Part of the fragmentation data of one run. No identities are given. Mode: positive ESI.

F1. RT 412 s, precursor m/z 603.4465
MZ	height
89.0600	23
133.0852	25
283.2621	35
284.2646	9
599.3824	14
599.8884	205
600.3895	114
600.8923	41
601.4216	20
603.4446	1000

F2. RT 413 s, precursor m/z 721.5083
MZ	height
133.0858	5
184.0711	9
717.9565	7
718.4861	6
718.5555	8
719.4125	8
719.4961	16
721.5079	1000

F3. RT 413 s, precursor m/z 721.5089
MZ	height
184.0759	14
309.2789	5
717.9700	7
718.4536	8
719.4651	12
721.5079	1000

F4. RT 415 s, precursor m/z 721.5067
MZ	height
184.0739	8
309.2782	8
719.4703	8
721.5067	1000

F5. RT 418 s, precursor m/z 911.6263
MZ	height
199.1324	6
853.5857	8
907.5062	7
907.5923	41
907.6742	20
908.6030	27
908.6756	9
909.6002	20
909.7144	7
911.6265	1000

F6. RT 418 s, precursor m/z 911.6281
MZ	height
133.0856	5
907.5955	61
907.6860	21
908.5977	43
908.6949	10
909.5936	17
911.6270	1000

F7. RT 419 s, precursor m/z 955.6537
MZ	height
89.0617	8
951.6263	95
952.6358	50
952.7027	8
953.6225	17
955.6540	1000

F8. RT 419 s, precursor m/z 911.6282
MZ	height
907.5981	40
907.6748	27
908.5184	8
908.5974	34
909.6045	14
911.6278	1000

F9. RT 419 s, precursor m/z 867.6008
MZ	height
283.2630	8
395.3684	5
863.5674	37
863.6392	11
864.5701	38
864.6470	6
865.5651	21
867.6008	1000

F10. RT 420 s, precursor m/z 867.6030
MZ	height
863.5008	6
863.5720	52
863.6512	20
864.5787	29
864.6494	12
865.5806	24
867.6006	1000

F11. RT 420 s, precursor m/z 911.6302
MZ	height
89.0617	7
907.5991	59
908.5989	48
909.5989	19
911.6281	1000

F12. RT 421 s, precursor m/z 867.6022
MZ	height
89.0605	6
863.5714	46
863.6517	16
864.5734	28
865.5708	19
867.6019	1000

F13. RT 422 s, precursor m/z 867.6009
MZ	height
863.5701	61
863.6357	10
864.5767	44
864.6656	13
865.5740	22
867.6019	1000

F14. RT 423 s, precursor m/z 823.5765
MZ	height
819.5427	41
819.6362	10
820.5436	37
820.6226	9
821.5501	22
821.6194	6
823.5756	1000

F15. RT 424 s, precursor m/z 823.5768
MZ	height
819.5469	47
820.5427	34
820.6342	5
821.5575	17
821.6147	5
823.5750	1000

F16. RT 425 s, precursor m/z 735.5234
MZ	height
731.4927	10
732.4940	20
733.4632	11
733.5095	12
735.5232	1000

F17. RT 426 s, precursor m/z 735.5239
MZ	height
731.4990	9
732.4916	19
732.5651	6
733.4952	14
735.5231	1000

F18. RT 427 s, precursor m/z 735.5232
MZ	height
731.4910	18
732.4993	32
732.5706	6
733.4480	19
733.5023	19
735.5234	1000

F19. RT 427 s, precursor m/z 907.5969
MZ	height
89.0599	11
133.0867	11
309.2799	13
310.2834	10
626.3419	6
846.6203	6
903.6259	7
904.6282	8
905.5755	11
907.5972	1000

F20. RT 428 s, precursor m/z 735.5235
MZ	height
731.4908	22
732.4921	28
733.4493	20
733.4988	25
735.5231	1000

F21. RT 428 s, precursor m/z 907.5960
MZ	height
85.1025	7
89.0594	8
133.0865	11
177.1135	13
310.2838	8
625.3433	10
903.6474	12
904.5519	10
904.6405	6
907.5954	1000

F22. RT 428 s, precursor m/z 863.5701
MZ	height
89.0597	17
133.0850	12
177.1129	14
309.2855	14
310.2935	8
581.3151	12
859.5483	8
860.5162	11
861.6275	8
863.5699	1000

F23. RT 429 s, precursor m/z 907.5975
MZ	height
89.0599	16
133.0857	9
177.1125	10
625.3464	14
845.6153	10
903.6431	13
904.5538	8
904.6318	8
905.5768	9
907.5965	1000

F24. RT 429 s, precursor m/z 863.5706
MZ	height
89.0596	11
133.0858	12
177.1074	11
183.2101	8
309.2780	9
310.2829	11
581.3231	7
860.6334	10
861.5336	8
863.5707	1000

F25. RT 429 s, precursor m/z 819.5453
MZ	height
85.1008	9
133.0876	18
184.0730	11
309.2821	10
310.2823	10
537.2889	11
757.5648	9
815.5915	11
817.4973	13
819.5464	1000

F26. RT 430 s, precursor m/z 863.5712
MZ	height
89.0597	12
133.0852	16
177.1145	12
581.3165	12
859.5210	6
859.6193	9
860.5400	8
860.6303	10
861.5154	6
863.5723	1000

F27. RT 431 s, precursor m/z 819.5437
MZ	height
89.0618	15
133.0851	21
177.1119	17
184.0727	10
215.1277	9
309.2750	9
537.2960	14
815.5984	9
817.5005	10
819.5450	1000

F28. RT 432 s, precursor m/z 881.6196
MZ	height
189.1111	9
309.2784	40
797.5536	8
877.5485	39
877.6575	10
878.0487	11
878.5541	48
878.6766	8
879.5439	36
881.6171	1000

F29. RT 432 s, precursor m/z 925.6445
MZ	height
295.1971	9
309.2778	24
863.5824	15
921.5760	34
921.6950	16
922.0117	9
922.5739	27
922.6915	8
923.5807	29
925.6433	1000

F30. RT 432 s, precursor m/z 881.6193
MZ	height
133.0866	7
309.2784	30
623.4958	7
877.5518	30
877.6693	7
878.5532	37
878.6840	6
879.5680	18
879.6699	6
881.6178	1000

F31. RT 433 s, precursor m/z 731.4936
MZ	height
87.0436	23
133.0869	19
177.1103	13
309.2756	14
310.2808	14
727.5057	14
728.4633	14
728.9548	22
729.4654	15
731.4911	1000

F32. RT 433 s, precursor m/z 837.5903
MZ	height
184.0780	7
309.2757	39
310.2780	11
833.5308	29
833.6414	9
834.5257	27
835.0334	11
835.5123	15
835.5663	13
837.5915	1000

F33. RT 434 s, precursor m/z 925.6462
MZ	height
309.2797	18
921.5556	32
921.6152	18
921.7124	9
922.0243	11
922.5144	14
922.5686	14
922.6111	13
923.5790	24
925.6445	1000

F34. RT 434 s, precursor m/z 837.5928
MZ	height
133.0863	10
184.0717	8
309.2754	23
833.5351	30
833.6412	7
834.5339	15
834.6349	8
835.5379	18
835.6010	10
837.5911	1000

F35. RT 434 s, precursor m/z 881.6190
MZ	height
133.0860	8
309.2797	15
877.5174	8
877.5625	13
877.6589	12
878.5234	10
878.5719	10
878.6715	11
879.5876	19
881.6191	1000

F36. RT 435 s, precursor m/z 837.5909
MZ	height
89.0595	8
184.0718	7
309.2767	12
833.5132	12
834.0344	8
834.4712	13
834.5249	9
834.6473	7
835.4988	16
837.5916	1000

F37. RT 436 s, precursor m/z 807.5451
MZ	height
184.0724	42
283.2654	14
790.5671	9
803.5110	21
803.5955	12
804.5225	23
804.5955	12
805.0013	18
805.5199	20
807.5453	1000

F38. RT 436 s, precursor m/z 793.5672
MZ	height
133.0843	8
215.1279	10
309.2811	15
789.4913	11
789.6169	14
790.4650	9
791.4518	11
791.4899	13
791.5446	14
793.5635	1000

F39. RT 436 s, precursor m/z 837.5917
MZ	height
184.0738	13
215.1253	12
309.2799	11
833.5506	8
833.6349	15
834.4725	9
834.5169	10
834.6335	7
835.5826	18
837.5900	1000

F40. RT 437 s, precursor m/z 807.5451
MZ	height
89.0614	9
184.0722	43
283.2644	10
284.2673	10
551.3033	8
803.5867	9
804.5121	33
805.0106	20
805.5181	22
807.5444	1000

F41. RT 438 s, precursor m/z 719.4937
MZ	height
177.1131	6
184.0714	10
283.2631	13
309.2819	15
463.2500	20
717.4811	16
719.4929	1000

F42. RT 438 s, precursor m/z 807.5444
MZ	height
133.0845	6
184.0738	50
283.2643	11
551.3014	9
803.5905	12
804.5134	34
805.0156	32
805.5146	23
806.0210	11
807.5451	1000

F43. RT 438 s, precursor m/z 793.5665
MZ	height
184.0756	12
309.2793	17
789.4947	15
789.6093	8
790.0063	12
790.4371	10
790.4976	8
791.5046	10
791.5433	11
793.5640	1000

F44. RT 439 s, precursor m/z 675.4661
MZ	height
89.0599	13
283.2645	17
284.2658	8
309.2777	19
419.2234	13
671.9438	9
672.4369	12
672.9261	14
673.4443	15
675.4657	1000

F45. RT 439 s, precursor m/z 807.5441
MZ	height
184.0741	72
283.2677	24
284.2629	13
309.2798	12
803.5938	16
804.5120	37
805.0130	29
805.5198	22
806.0204	16
807.5451	1000

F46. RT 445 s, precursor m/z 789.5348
MZ	height
184.0750	12
309.2776	12
311.2805	8
507.2730	19
603.5436	7
785.4791	10
785.5845	9
786.5795	8
787.5254	10
789.5341	1000

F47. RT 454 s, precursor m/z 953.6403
MZ	height
309.2804	8
311.2926	16
312.2946	7
523.3561	8
669.3655	9
949.5967	12
949.6793	11
951.5801	10
951.6288	12
953.6379	1000

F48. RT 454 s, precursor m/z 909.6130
MZ	height
309.2775	12
437.3232	9
625.3367	14
905.5804	9
906.0459	9
906.5714	12
906.6200	10
907.5917	24
908.0728	16
909.6126	1000

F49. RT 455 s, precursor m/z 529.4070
MZ	height
311.2935	28
526.3790	516
527.3844	151
529.4078	1000

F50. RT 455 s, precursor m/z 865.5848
MZ	height
199.1321	9
215.1269	13
309.2621	15
312.2981	16
861.5453	13
862.0879	11
862.5395	12
863.5504	67
864.0554	75
865.5869	1000

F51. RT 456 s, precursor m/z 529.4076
MZ	height
339.2932	17
526.3785	285
527.3837	122
529.4079	1000

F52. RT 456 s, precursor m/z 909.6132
MZ	height
309.2710	8
311.2984	9
312.2988	17
625.3451	12
905.6200	8
905.6765	9
906.5275	9
907.5845	33
908.0770	18
909.6132	1000

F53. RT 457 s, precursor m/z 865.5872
MZ	height
283.2664	15
309.2815	19
312.2998	13
581.3157	15
861.5353	14
862.0280	10
862.5353	13
863.5528	86
864.0536	47
865.5861	1000

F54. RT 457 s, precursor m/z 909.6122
MZ	height
312.2972	18
625.3459	12
905.5848	15
905.6379	14
906.5757	16
906.6358	13
907.5278	19
907.5891	33
908.0758	18
909.6117	1000

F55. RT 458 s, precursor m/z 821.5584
MZ	height
133.0842	20
311.2935	15
537.2812	15
817.5533	22
818.0045	17
818.5006	21
819.0191	19
819.5288	157
820.0265	118
821.5610	1000

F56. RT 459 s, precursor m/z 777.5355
MZ	height
215.1286	19
309.2767	37
310.2829	23
311.2929	18
773.5030	23
774.5126	31
774.9863	31
775.5006	237
776.0026	131
777.5328	1000

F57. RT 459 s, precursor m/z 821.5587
MZ	height
309.2801	37
311.2968	22
537.2846	22
817.6020	20
818.5037	12
818.5443	18
819.0287	14
819.5261	176
820.0243	137
821.5605	1000

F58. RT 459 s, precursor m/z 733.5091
MZ	height
89.0608	26
177.1115	28
215.1283	29
283.2629	30
309.2798	75
729.9562	24
730.4698	57
731.4717	124
731.9676	67
733.5068	1000

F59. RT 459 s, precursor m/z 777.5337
MZ	height
309.2802	53
311.2962	18
312.3022	20
773.4929	21
774.4374	16
774.4907	25
774.9575	25
775.4980	198
776.0002	176
777.5345	1000

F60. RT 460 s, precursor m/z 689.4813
MZ	height
166.0945	17
199.1347	20
309.2789	42
311.2982	22
685.9301	26
686.0786	21
686.4356	32
687.4514	54
687.9470	42
689.4815	1000

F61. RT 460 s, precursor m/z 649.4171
MZ	height
117.0932	54
311.2928	224
312.2988	75
645.4557	198
646.4605	682
646.9332	90
647.4006	81
647.4559	195
647.4838	218
649.4133	1000

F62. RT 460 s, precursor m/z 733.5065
MZ	height
199.1290	20
245.1353	24
283.2689	24
309.2776	83
310.2863	26
730.4787	20
730.9532	18
731.4709	224
731.9730	195
733.5078	1000

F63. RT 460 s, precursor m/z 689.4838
MZ	height
309.2792	84
311.2946	35
321.2424	36
347.2042	23
685.7632	38
686.4378	89
686.9456	53
687.4531	117
687.9459	68
689.4817	1000

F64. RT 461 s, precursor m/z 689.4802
MZ	height
199.1344	41
283.2657	26
309.2780	138
310.2840	31
685.7486	26
686.0996	40
686.4357	64
687.4514	193
687.9438	94
689.4829	1000

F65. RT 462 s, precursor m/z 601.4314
MZ	height
133.0880	43
199.1332	65
309.2797	58
311.2903	89
312.3014	31
598.3965	178
598.8998	123
599.3958	145
599.4497	66
601.4279	1000

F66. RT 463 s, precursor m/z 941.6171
MZ	height
133.0874	16
227.2008	23
413.3775	19
937.6429	45
938.5955	33
938.6599	23
939.4855	19
939.5477	22
939.6565	216
941.6142	1000

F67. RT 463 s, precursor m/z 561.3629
MZ	height
89.0623	31
133.0921	59
309.2879	30
311.2935	185
312.2949	42
558.4054	210
558.8933	50
559.4113	124
559.8445	69
561.3643	1000

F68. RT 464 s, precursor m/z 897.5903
MZ	height
309.2757	29
311.2935	22
892.5640	12
893.5805	30
893.6277	33
894.5545	22
894.5931	28
895.4544	11
895.6309	257
897.5889	1000

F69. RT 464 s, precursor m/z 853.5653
MZ	height
309.2809	21
849.5299	23
849.5833	44
850.5453	37
851.6040	408
852.0242	18
853.5649	1000

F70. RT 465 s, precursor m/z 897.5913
MZ	height
131.0853	12
201.1116	17
228.2054	9
309.2774	17
893.5796	52
894.5720	38
894.6389	19
895.6301	204
896.0622	9
897.5929	1000

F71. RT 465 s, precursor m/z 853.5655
MZ	height
309.2831	16
311.2930	14
849.5516	49
850.0651	18
850.5256	42
850.6096	24
851.0162	19
851.6077	324
852.0334	18
853.5655	1000

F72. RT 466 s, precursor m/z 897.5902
MZ	height
133.0908	15
215.1285	20
309.2801	19
311.2960	32
893.5834	64
894.5787	53
895.5207	15
895.6318	270
896.0582	17
897.5918	1000

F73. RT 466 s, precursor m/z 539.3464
MZ	height
89.0577	28
177.1129	23
239.1571	22
268.2657	20
309.2741	25
311.2954	125
521.4374	28
537.3400	49
537.3810	85
539.3488	1000

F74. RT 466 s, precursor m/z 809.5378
MZ	height
184.0753	60
215.1304	18
309.2831	49
311.2938	19
805.5132	57
805.9866	29
806.5198	44
807.0162	29
807.5798	387
809.5388	1000

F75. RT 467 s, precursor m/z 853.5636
MZ	height
133.0823	18
309.2762	29
311.2968	49
331.1656	16
777.5858	14
849.5604	104
850.5508	69
851.0416	20
851.6019	284
853.5658	1000

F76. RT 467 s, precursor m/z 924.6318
MZ	height
133.0852	12
227.2010	18
639.3538	15
920.6035	35
920.6719	21
921.6115	58
921.9954	19
922.6047	43
923.0717	18
924.6300	1000

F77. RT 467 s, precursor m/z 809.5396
MZ	height
184.0731	87
283.2607	17
310.2797	13
311.2977	20
805.5295	115
806.0109	16
806.5278	94
806.9907	23
807.5850	236
809.5373	1000

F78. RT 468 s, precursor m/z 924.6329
MZ	height
227.2006	54
311.2968	13
639.3542	20
640.3611	13
920.5813	25
921.6191	32
922.0032	18
924.6306	1000

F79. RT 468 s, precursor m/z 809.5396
MZ	height
184.0736	82
227.1957	19
283.2667	20
311.2960	112
747.5260	22
805.5290	214
806.5329	176
807.0215	28
807.5802	283
809.5386	1000

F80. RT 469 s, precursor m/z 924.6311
MZ	height
133.0861	14
227.2028	59
311.2924	12
639.3616	16
920.5797	18
920.6273	14
921.5517	21
921.6348	28
922.0162	19
924.6323	1000

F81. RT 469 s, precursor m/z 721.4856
MZ	height
215.1265	24
309.2743	28
311.2953	68
659.4692	23
717.4700	92
718.4763	197
718.9688	43
719.5280	569
719.9724	30
721.4863	1000

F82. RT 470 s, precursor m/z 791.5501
MZ	height
184.0724	9
311.2934	11
312.3005	8
507.2780	9
508.2855	6
787.5172	10
788.5186	13
789.5268	20
790.0205	10
791.5503	1000

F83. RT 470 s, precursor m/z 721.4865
MZ	height
184.0707	34
311.2933	81
312.3058	22
553.2972	23
645.4952	23
659.4792	24
717.4786	118
718.4808	348
719.5280	542
721.4883	1000

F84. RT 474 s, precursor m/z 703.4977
MZ	height
419.2272	9
703.4972	1000

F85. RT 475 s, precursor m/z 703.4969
MZ	height
419.2276	8
703.4971	1000

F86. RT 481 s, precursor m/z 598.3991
MZ	height
89.0606	56
133.0843	50
177.1100	29
221.1382	26
339.3307	30
587.9093	25
595.4294	25
595.9202	52
596.4275	81
598.3984	1000

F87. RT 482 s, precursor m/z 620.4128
MZ	height
245.9378	69
269.9366	71
287.9479	73
393.9700	141
413.9733	100
540.0066	243
558.0172	99
617.4486	106
617.9368	72
620.4120	1000

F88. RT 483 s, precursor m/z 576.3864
MZ	height
89.0588	32
133.0837	22
177.1098	61
221.1391	23
243.1776	19
254.1459	19
573.4325	98
573.9031	54
574.4188	65
576.3864	1000

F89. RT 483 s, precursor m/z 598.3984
MZ	height
133.0854	29
177.1125	23
188.1090	28
199.1271	21
254.1419	24
461.2648	25
595.4235	21
595.9189	43
596.4056	31
598.3980	1000

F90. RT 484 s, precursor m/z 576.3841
MZ	height
79.0522	17
89.0577	23
133.0836	22
337.3102	22
565.3984	31
573.4215	58
573.9008	32
574.3817	21
574.4127	34
576.3846	1000

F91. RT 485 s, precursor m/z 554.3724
MZ	height
89.0591	39
97.1021	17
188.1041	26
543.3813	41
543.8781	32
551.3915	78
551.8963	22
552.3604	24
552.3940	27
554.3721	1000

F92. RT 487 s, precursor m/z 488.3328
MZ	height
89.0611	52
124.0817	47
133.0882	98
177.1161	63
183.0977	41
221.1405	73
235.1300	156
485.3706	61
485.8253	48
488.3330	1000

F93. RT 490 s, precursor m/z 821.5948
MZ	height
184.0721	29
215.1272	17
817.5069	69
817.5889	32
817.9979	26
818.5303	36
819.0154	24
819.5165	60
820.0342	51
821.5950	1000

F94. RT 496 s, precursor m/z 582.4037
MZ	height
133.0865	21
231.1691	21
293.1754	20
297.2339	23
330.7408	19
578.4106	20
579.4306	91
580.3760	23
580.4206	37
582.4014	1000

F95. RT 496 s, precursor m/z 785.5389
MZ	height
199.1337	52
310.2833	49
781.5291	60
782.0154	58
782.5062	116
782.9856	69
783.4989	68
783.5606	112
784.0027	60
785.5391	1000

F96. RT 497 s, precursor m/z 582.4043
MZ	height
89.0617	32
119.0856	21
173.1538	21
185.1336	28
253.3074	18
261.1800	19
564.4484	19
579.4225	30
580.4453	40
582.4032	1000

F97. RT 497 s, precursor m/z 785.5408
MZ	height
125.0943	36
147.1150	33
311.2904	54
781.5032	44
782.4872	119
782.9964	37
783.4983	115
783.8790	34
784.0234	36
785.5377	1000

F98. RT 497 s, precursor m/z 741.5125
MZ	height
185.1358	28
309.2819	73
735.7143	28
738.4555	43
738.4989	49
738.9545	41
739.4440	71
739.5059	97
739.9710	57
741.5132	1000

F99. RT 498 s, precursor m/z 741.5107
MZ	height
89.0597	36
283.2071	26
737.5464	32
737.9601	38
738.4584	64
738.5543	32
738.9760	61
739.4862	76
739.9654	38
741.5098	1000

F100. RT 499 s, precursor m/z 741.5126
MZ	height
311.2965	36
333.2293	30
661.4662	26
737.5106	37
737.9927	33
738.4795	56
738.9758	66
739.4819	60
739.9822	72
741.5126	1000

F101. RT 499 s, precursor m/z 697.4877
MZ	height
227.1256	46
309.2845	64
483.3654	59
693.9783	46
694.4314	110
694.4455	110
695.4653	141
695.5250	87
695.9548	99
697.4863	1000

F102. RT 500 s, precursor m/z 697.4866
MZ	height
133.0849	72
227.2010	73
694.4443	94
694.5278	75
694.9296	61
695.4512	75
695.5023	77
695.5397	60
695.9626	75
697.4885	1000

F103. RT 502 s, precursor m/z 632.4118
MZ	height
227.2016	135
311.2922	45
312.2939	60
628.8981	44
629.4626	60
629.4933	103
630.3936	563
630.4557	81
630.8954	297
632.4117	1000

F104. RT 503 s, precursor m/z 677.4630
MZ	height
109.1026	60
227.1288	89
309.2865	84
489.3696	151
505.3514	87
674.4305	73
674.4963	63
675.4357	115
675.4895	78
677.4651	1000

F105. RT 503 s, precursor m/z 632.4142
MZ	height
127.0285	44
227.1978	120
629.4293	116
629.4728	48
629.9258	98
630.0693	56
630.3966	262
630.4409	110
630.8924	130
632.4095	1000

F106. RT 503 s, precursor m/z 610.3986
MZ	height
97.1009	22
227.2016	104
228.2022	23
272.2014	28
607.4089	56
607.4495	48
607.9172	49
608.3818	480
608.8843	295
610.3974	1000

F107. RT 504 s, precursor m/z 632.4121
MZ	height
81.0326	52
133.1002	45
211.0970	46
227.2014	51
629.4415	141
629.9019	41
630.4017	207
630.4835	67
630.8880	141
632.4103	1000

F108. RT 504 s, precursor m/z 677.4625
MZ	height
505.3512	118
673.9045	76
673.9479	75
674.4255	166
674.4626	240
674.9265	86
675.4546	172
675.4984	161
675.9286	71
677.4634	1000

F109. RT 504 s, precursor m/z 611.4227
MZ	height
115.1149	22
214.1596	49
227.2042	70
607.9045	39
608.3838	159
608.8881	163
609.3918	73
609.4341	127
609.4774	57
611.4204	1000

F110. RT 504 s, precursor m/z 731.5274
MZ	height
233.1736	27
340.3308	23
727.4717	34
728.4650	34
728.5148	43
728.5671	28
729.4651	72
729.5179	323
729.9604	45
731.5291	1000

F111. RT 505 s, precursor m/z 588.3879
MZ	height
115.1133	92
117.0906	200
173.1530	109
227.1981	73
228.2101	62
283.2565	54
585.4380	129
586.3708	900
586.8685	262
588.3850	1000

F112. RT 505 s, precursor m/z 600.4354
MZ	height
81.0321	474
101.0937	287
115.1125	580
117.0927	430
173.1530	1000
185.1339	430
227.2047	573
231.1975	266
243.1745	553
272.1945	259

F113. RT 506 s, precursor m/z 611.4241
MZ	height
115.1125	18
173.1606	17
227.2018	24
272.7005	17
423.3646	33
467.3773	18
608.3856	27
608.8870	18
609.4578	41
611.4233	1000

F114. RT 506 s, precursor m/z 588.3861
MZ	height
115.1109	102
117.0910	196
173.1605	39
174.1519	44
227.2005	98
233.1728	40
585.9127	63
586.3747	99
586.8701	92
588.3861	1000

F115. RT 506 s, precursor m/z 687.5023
MZ	height
309.2822	24
355.0675	22
375.1954	29
445.1169	36
483.3657	22
684.4752	33
685.4180	35
685.4880	160
685.9603	33
687.5023	1000

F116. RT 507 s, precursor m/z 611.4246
MZ	height
117.0924	25
185.1349	20
227.2010	29
353.2286	18
423.3603	29
467.3727	20
608.3990	34
609.3920	22
609.4421	33
611.4248	1000

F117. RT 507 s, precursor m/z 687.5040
MZ	height
223.0618	17
281.0404	29
309.2828	56
355.0667	20
386.2412	18
683.9426	19
684.4416	54
685.3980	25
685.4879	148
687.5025	1000

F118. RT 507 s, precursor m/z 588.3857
MZ	height
115.1105	122
117.0912	253
173.1509	140
175.1269	64
227.1975	159
233.1764	95
585.4481	58
585.9026	71
586.3674	62
588.3855	1000
